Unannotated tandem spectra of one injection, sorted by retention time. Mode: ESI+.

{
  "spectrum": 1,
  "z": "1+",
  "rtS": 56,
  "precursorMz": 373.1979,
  "mz_array": [373.1996, 359.0932, 357.2041, 339.1595, 333.1365, 328.9987, 325.1428, 278.1492, 245.1147, 242.8627, 235.0919, 225.0725, 221.0498, 209.0779, 198.0180, 195.0611, 193.1983, 191.0680, 182.0372, 177.0869, 151.0391, 149.0923, 133.0851, 131.0789, 85.0649, 85.0273, 83.0845, 60.0557],
  "intensity_array": [100, 16, 25, 37, 46, 28, 23, 37, 35, 45, 35, 21, 21, 69, 16, 52, 31, 25, 45, 26, 28, 17, 41, 19, 15, 55, 29, 21]
}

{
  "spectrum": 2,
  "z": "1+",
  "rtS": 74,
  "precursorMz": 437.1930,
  "mz_array": [437.1926, 423.1932, 422.1953, 421.3334, 409.0894, 402.2275, 383.2121, 378.2672, 347.1817, 326.3371, 299.2553, 292.2000, 284.8538, 262.9630, 260.1702, 259.0834, 227.2071, 226.0822, 217.1189, 211.1892, 181.1005, 120.0876, 84.9591, 70.0648],
  "intensity_array": [100, 2, 2, 2, 1, 1, 3, 2, 1, 2, 2, 1, 1, 2, 1, 1, 2, 1, 1, 1, 3, 4, 2, 5]
}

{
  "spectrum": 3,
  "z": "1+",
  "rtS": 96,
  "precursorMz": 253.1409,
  "mz_array": [253.1391, 227.1431, 213.1638, 211.0919, 210.0857, 205.8313, 200.1233, 183.1163, 173.9361, 166.9125, 140.9105, 113.0938, 102.0905, 86.0582, 82.0631, 57.0694],
  "intensity_array": [89, 30, 61, 43, 16, 39, 15, 50, 28, 63, 15, 47, 100, 21, 15, 24]
}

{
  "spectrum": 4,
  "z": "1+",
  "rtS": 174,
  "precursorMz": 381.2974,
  "mz_array": [265.0925, 188.1207, 171.1162, 142.0771, 121.0649, 120.9739, 55.0538],
  "intensity_array": [40, 56, 30, 27, 94, 94, 100]
}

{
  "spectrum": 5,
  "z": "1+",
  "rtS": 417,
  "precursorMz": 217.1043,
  "mz_array": [202.0944, 201.1403, 177.1244, 177.0741, 176.1171, 176.0938, 174.0993, 173.0685, 135.0955, 134.0978, 133.0737, 110.0816, 109.0736, 108.0793],
  "intensity_array": [71, 24, 97, 41, 27, 7, 43, 8, 33, 56, 100, 91, 23, 41]
}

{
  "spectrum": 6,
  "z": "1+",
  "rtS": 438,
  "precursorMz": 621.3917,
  "mz_array": [621.3909, 606.3354, 605.4537, 563.3415, 553.2247, 535.3438, 535.2538, 531.3517, 531.3061, 529.5835, 529.3349, 516.3151, 515.3113, 509.3633, 468.2978, 461.2658, 351.1576, 341.2080, 340.2453, 326.1716, 309.2727, 270.2823, 242.1859, 235.1148, 190.1277, 178.0917, 73.0639, 64.9765],
  "intensity_array": [100, 2, 1, 2, 1, 1, 3, 7, 7, 3, 4, 2, 1, 2, 2, 3, 1, 3, 3, 8, 5, 1, 6, 7, 2, 3, 5, 3]
}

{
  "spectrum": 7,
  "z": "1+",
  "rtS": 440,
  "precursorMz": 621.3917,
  "mz_array": [621.3916, 605.3274, 604.4462, 588.4904, 565.1898, 555.1938, 531.3418, 530.3361, 529.3287, 491.3332, 468.3002, 467.2932, 373.2778, 360.9766, 354.9799, 350.3048, 308.2614, 298.3051, 235.1688, 228.1447, 222.9788, 213.9631, 189.1534, 146.1165, 145.0984, 133.0879, 71.0841, 60.0798],
  "intensity_array": [100, 1, 3, 1, 1, 2, 1, 1, 3, 2, 2, 4, 3, 2, 1, 1, 1, 2, 1, 2, 1, 1, 1, 2, 3, 2, 2, 2]
}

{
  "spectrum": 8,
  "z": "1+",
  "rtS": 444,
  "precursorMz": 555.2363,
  "mz_array": [555.2370, 540.4496, 539.4175, 539.2332, 538.2269, 537.2254, 527.3311, 527.2357, 522.2588, 513.0890, 511.2435, 510.1857, 509.2241, 503.2441, 499.3118, 483.2474, 403.0617, 372.2274, 372.1016, 357.0630, 333.2222, 311.2948, 283.0497, 261.1629, 256.1796, 224.0644, 207.0326, 112.0852],
  "intensity_array": [100, 2, 4, 3, 9, 14, 1, 2, 2, 2, 6, 2, 2, 8, 6, 3, 2, 2, 2, 2, 1, 8, 3, 2, 7, 5, 3, 3]
}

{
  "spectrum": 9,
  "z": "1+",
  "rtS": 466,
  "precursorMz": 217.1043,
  "mz_array": [201.0762, 173.1048, 162.1156, 161.1341, 137.0945, 134.0597, 126.0792, 123.0774, 117.0426, 88.0757, 70.0638],
  "intensity_array": [8, 16, 45, 33, 40, 20, 18, 39, 9, 100, 41]
}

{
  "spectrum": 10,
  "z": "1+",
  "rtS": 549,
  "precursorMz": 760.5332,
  "mz_array": [760.5331, 729.5272, 721.8822, 718.4503, 716.0994, 701.4955, 677.4984, 670.4262, 631.3111, 613.2593, 605.0353, 599.5341, 561.4119, 478.2716, 357.1995, 351.1765, 270.0939, 184.0748, 132.1032, 123.0821, 117.0906, 111.0895, 55.0527],
  "intensity_array": [100, 2, 4, 2, 1, 2, 1, 2, 1, 2, 6, 1, 1, 5, 4, 2, 3, 5, 7, 1, 5, 6, 2]
}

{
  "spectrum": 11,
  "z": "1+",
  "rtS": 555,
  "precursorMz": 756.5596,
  "mz_array": [756.5604, 741.5354, 740.6647, 722.6099, 703.8632, 689.4291, 659.3761, 589.3395, 588.4893, 570.3563, 532.2501, 484.3262, 390.2968, 366.2662, 221.1408, 177.1098, 162.0666, 161.1213, 60.0815],
  "intensity_array": [100, 1, 1, 2, 1, 1, 1, 1, 1, 1, 1, 3, 1, 2, 3, 1, 1, 1, 1]
}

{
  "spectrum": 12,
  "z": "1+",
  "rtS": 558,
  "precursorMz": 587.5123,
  "mz_array": [251.1804, 250.1773],
  "intensity_array": [25, 100]
}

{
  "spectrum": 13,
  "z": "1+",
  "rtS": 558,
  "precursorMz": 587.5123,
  "mz_array": [263.1601, 251.1810, 250.1762, 104.1083, 60.0455],
  "intensity_array": [6, 31, 100, 4, 5]
}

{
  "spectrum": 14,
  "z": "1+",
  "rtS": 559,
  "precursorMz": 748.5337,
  "mz_array": [748.5327, 733.4200, 704.4717, 690.5298, 667.4109, 632.5094, 614.3893, 593.2996, 571.3297, 536.3074, 532.3786, 406.1420, 393.1966, 354.2955, 323.8506, 275.2026, 235.1319, 184.0708, 138.0875],
  "intensity_array": [100, 1, 1, 1, 1, 1, 1, 1, 2, 2, 1, 1, 2, 1, 1, 1, 1, 1, 1]
}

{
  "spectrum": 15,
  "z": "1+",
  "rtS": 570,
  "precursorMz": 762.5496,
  "mz_array": [762.5502, 357.2685, 334.2729, 283.1890, 151.1102, 83.0836],
  "intensity_array": [100, 1, 1, 1, 1, 1]
}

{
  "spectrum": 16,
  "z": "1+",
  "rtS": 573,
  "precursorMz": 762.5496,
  "mz_array": [762.5509, 627.2197, 566.3652, 507.2725, 494.3135, 462.2887, 459.4313, 422.3231, 374.1364, 361.2310, 335.2776, 334.2695, 320.2560, 316.1310, 278.1393, 277.1685, 203.0503, 185.0402, 184.0315, 158.0494, 152.0685, 150.0532, 113.0193, 96.0164, 87.0444, 84.0189, 82.9444, 66.0070],
  "intensity_array": [82, 31, 34, 19, 15, 11, 33, 9, 21, 21, 27, 18, 42, 13, 19, 12, 33, 100, 27, 25, 29, 27, 64, 14, 17, 13, 32, 14]
}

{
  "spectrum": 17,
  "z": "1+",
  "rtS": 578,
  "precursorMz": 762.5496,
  "mz_array": [762.5493, 617.4626, 582.5394, 543.3483, 525.3392, 115.9032, 71.0861, 57.0693],
  "intensity_array": [100, 1, 1, 1, 1, 1, 1, 1]
}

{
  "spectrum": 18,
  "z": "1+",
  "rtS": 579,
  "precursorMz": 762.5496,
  "mz_array": [762.5489, 301.1749],
  "intensity_array": [100, 1]
}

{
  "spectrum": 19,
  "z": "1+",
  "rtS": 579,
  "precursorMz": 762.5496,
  "mz_array": [762.5491, 744.5295, 627.2247, 582.4795, 566.3635, 511.3338, 504.2958, 494.3094, 415.8283, 347.9918, 336.2791, 335.2742, 334.2715, 283.2672, 281.2477, 201.0379, 185.0400, 172.0320, 126.0290, 113.0588, 113.0212, 112.0114, 83.0090, 82.0401, 71.0841],
  "intensity_array": [100, 1, 1, 1, 1, 1, 1, 3, 1, 1, 1, 2, 3, 1, 1, 1, 2, 1, 2, 1, 1, 1, 2, 1, 1]
}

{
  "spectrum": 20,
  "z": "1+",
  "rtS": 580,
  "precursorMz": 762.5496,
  "mz_array": [762.5485, 733.7961, 407.1995, 282.2908, 241.2519, 223.0616],
  "intensity_array": [100, 1, 1, 1, 1, 1]
}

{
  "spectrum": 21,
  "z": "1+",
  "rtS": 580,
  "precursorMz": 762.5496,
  "mz_array": [762.5488, 728.4598, 628.2375, 627.2451, 604.3598, 495.3088, 461.2880, 375.2874, 365.2520, 334.2699, 185.0414, 173.1149, 96.0201, 83.0843, 80.0545, 73.0477, 71.0845, 68.9956],
  "intensity_array": [100, 2, 1, 1, 2, 3, 1, 1, 1, 3, 4, 2, 2, 2, 3, 1, 2, 5]
}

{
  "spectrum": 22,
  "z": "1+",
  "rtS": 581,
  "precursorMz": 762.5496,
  "mz_array": [762.5480, 745.4965, 721.4902, 669.3918, 655.5383, 561.3936, 538.3380, 527.3627, 521.2521, 398.4222, 397.4137, 397.2298, 89.0599],
  "intensity_array": [100, 5, 3, 1, 4, 4, 3, 1, 3, 4, 4, 2, 7]
}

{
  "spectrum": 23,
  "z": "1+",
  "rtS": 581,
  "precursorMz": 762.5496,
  "mz_array": [762.5473, 718.4714, 717.4805, 701.7089, 636.4165, 627.4343, 627.2142, 587.5414, 559.3742, 537.5636, 515.3661, 494.3056, 480.2751, 405.2525, 398.4131, 397.4068, 334.2661, 318.2161, 225.1527, 88.9540, 87.0441],
  "intensity_array": [100, 6, 2, 7, 3, 6, 5, 2, 2, 6, 3, 4, 5, 5, 2, 3, 7, 4, 5, 4, 5]
}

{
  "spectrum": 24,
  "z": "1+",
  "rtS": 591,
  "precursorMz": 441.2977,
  "mz_array": [370.3488, 350.0959, 232.1639, 213.1473, 174.1265, 158.1012, 145.0617, 95.0837, 70.0649],
  "intensity_array": [42, 23, 22, 23, 58, 20, 51, 39, 100]
}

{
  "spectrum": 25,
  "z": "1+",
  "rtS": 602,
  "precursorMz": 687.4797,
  "mz_array": [687.4844, 645.4547, 606.3725, 516.3744, 515.3697, 494.3874, 493.3860, 440.3092, 412.3581, 406.2259, 405.2285, 399.2616, 379.3043, 350.3043, 298.3093, 297.2787, 269.2450, 265.1375, 263.1991, 196.1011, 183.0984, 179.0819, 155.1045, 133.0874, 107.0839, 89.0571, 87.0416, 71.0488],
  "intensity_array": [100, 9, 27, 28, 56, 42, 51, 31, 9, 36, 12, 12, 10, 36, 10, 30, 16, 20, 10, 23, 15, 18, 25, 14, 36, 26, 20, 23]
}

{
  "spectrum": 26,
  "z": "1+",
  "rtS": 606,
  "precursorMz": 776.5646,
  "mz_array": [776.5661, 520.1409, 503.1055, 447.1188, 446.1221, 445.1194, 432.0844, 431.0895, 430.0868, 429.0878, 373.0992, 372.1026, 371.1007, 357.0736, 356.0703, 355.0701, 348.2849, 297.0801, 281.0507, 247.2425, 223.0633, 185.0795, 167.0560, 147.0639, 95.0106],
  "intensity_array": [100, 1, 1, 2, 1, 2, 1, 1, 1, 2, 2, 5, 6, 1, 2, 4, 1, 2, 1, 1, 2, 1, 1, 1, 1]
}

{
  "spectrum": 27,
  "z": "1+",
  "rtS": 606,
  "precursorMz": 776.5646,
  "mz_array": [776.5648, 372.1035, 357.0665, 356.0711, 355.0695, 348.2856, 342.0173, 341.0172, 327.9740, 326.9637, 283.0503, 282.0541, 281.0514, 268.0007, 266.9988, 225.0584, 224.0633, 223.0640, 208.0307, 207.0292, 185.0419, 148.0663, 147.0636, 136.0366, 113.0197, 112.0114, 74.0468, 73.0458],
  "intensity_array": [100, 1, 3, 3, 7, 4, 3, 4, 1, 1, 1, 4, 2, 1, 3, 2, 1, 3, 2, 1, 2, 1, 3, 1, 2, 1, 4, 4]
}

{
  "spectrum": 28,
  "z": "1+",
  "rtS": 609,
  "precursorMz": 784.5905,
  "mz_array": [784.5905, 782.1227, 770.7933, 735.7220, 697.0603, 674.4627, 629.4979, 547.3656, 531.2696, 527.3543, 502.2320, 141.0938],
  "intensity_array": [100, 1, 1, 1, 1, 1, 1, 2, 1, 1, 1, 1]
}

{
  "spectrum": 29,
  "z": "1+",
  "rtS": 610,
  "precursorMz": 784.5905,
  "mz_array": [784.5901, 769.7324, 767.7089, 652.5280, 561.4036, 502.3305, 427.2507, 357.2049, 267.1251, 227.1974, 179.1049, 178.0967],
  "intensity_array": [100, 3, 1, 2, 3, 1, 5, 2, 4, 10, 6, 7]
}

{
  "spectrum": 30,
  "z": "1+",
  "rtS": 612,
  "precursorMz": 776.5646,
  "mz_array": [776.5643, 774.0106, 734.7293, 631.5604, 609.0416, 523.3724, 522.1294, 504.1028, 382.3309, 381.1720, 373.0943, 372.0970, 371.0973, 363.3039, 356.0677, 355.0717, 341.0168, 281.0476, 280.2337, 223.0618, 207.0343],
  "intensity_array": [100, 3, 1, 2, 1, 6, 2, 8, 9, 2, 2, 6, 6, 1, 2, 6, 3, 4, 2, 4, 1]
}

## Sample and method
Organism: Tunicata
Instrument: 6545 Q-TOF LC/MS
Study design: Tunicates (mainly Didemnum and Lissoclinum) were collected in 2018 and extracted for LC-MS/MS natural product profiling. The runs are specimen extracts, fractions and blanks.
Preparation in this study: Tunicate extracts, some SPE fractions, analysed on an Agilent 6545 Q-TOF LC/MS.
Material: tunicate
Method: Agilent 6545 Q-TOF LC/MS
Project: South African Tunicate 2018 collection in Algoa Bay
